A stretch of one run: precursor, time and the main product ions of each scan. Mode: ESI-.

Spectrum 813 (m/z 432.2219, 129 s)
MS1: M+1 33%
57.0148|5.1%
58.9459|4.7%
60.9895|13.2%
64.9748|5.8%
72.9763|5.8%
79.9564|23.6%
124.0063|100.0%
186.8923|7.4%
198.1897|6.0%
432.2218|31.3%

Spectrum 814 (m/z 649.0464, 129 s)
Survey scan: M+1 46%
102.9101|15.5%
219.7579|15.1%
351.3906|16.7%
438.4771|16.2%
452.5021|16.9%
598.3909|16.4%
649.0432|100.0%

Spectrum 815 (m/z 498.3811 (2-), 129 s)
60.8647|15.9%
64.5300|11.1%
93.9628|10.2%
95.8577|10.3%
132.7727|10.2%
139.1120|46.7%
155.7607|12.1%
175.9455|10.6%
183.1023|29.0%
201.1126|100.0%
215.3036|24.9%
215.3289|54.2%
302.1965|21.2%
453.0338|28.2%

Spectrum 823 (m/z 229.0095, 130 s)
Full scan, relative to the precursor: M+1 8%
229.0094|100.0%

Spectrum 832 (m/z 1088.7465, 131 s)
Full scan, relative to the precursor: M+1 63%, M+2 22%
101.0711|23.7%
155.0816|43.7%
186.1239|22.2%
197.1289|69.5%
256.2032|26.5%
508.3406|21.2%
519.9676|18.8%
557.2017|18.7%
893.6193|59.0%
1088.7421|100.0%

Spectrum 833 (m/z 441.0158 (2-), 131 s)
60.9508|6.9%
60.9539|13.7%
63.9221|5.3%
64.9840|6.0%
96.9589|7.0%
97.7147|6.0%
140.1535|6.5%
214.9348|57.1%
327.1779|6.6%
374.9929|6.2%
416.6543|6.5%
441.0158|100.0%

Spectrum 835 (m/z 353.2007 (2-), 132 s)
54.2682|3.2%
60.8883|7.3%
66.6319|3.2%
74.6996|3.5%
77.4837|3.3%
96.9590|36.1%
122.9739|3.7%
215.1842|19.9%
215.2093|6.5%
226.2981|3.3%
279.1486|3.1%
332.9837|3.6%
353.2001|100.0%

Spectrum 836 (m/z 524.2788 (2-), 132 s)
50.1052|13.6%
56.8985|13.4%
59.4198|18.9%
60.8879|40.1%
76.6332|15.1%
146.8854|13.3%
153.8923|14.3%
172.5780|17.5%
176.0386|15.3%
215.1889|100.0%
268.9871|15.4%
283.2416|20.1%
327.2350|23.7%

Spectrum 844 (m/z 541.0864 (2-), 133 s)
60.9891|41.0%
68.5932|15.7%
131.6113|16.9%
213.0148|91.3%
215.2691|16.9%
238.4416|16.5%
274.3884|20.6%
497.0969|100.0%

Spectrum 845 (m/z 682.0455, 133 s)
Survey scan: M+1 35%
60.8939|27.6%
120.9524|13.5%
126.8912|11.0%
206.7883|12.7%
213.0131|22.3%
215.1714|100.0%
302.2307|17.2%
453.0339|41.5%
682.0396|24.0%

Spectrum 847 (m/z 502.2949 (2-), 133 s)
59.2351|6.4%
59.4915|6.7%
78.9576|7.0%
111.1114|7.7%
115.6319|7.2%
128.4400|8.0%
155.2284|7.1%
218.9730|16.7%
224.0698|10.6%
242.0802|9.6%
277.2173|100.0%
474.7641|9.9%

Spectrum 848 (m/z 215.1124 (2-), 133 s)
60.6366|21.7%
61.9871|12.0%
73.5166|13.3%
75.4716|14.7%
106.3543|16.7%
122.8931|41.5%
125.8723|21.7%
157.8619|13.0%
160.8297|14.5%
166.9922|57.5%
167.7449|12.5%
186.8978|37.7%
194.9866|100.0%
195.0058|23.4%
218.9538|41.7%

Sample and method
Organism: Mus musculus
MS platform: Thermo Q Exactive HF-X Orbitrap
Preparation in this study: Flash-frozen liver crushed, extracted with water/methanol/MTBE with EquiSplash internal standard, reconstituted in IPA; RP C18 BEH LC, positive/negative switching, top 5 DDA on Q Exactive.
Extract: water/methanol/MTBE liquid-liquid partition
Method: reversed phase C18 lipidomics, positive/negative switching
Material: liver
Strain: C57BL/6J
Genotype: wild type
Data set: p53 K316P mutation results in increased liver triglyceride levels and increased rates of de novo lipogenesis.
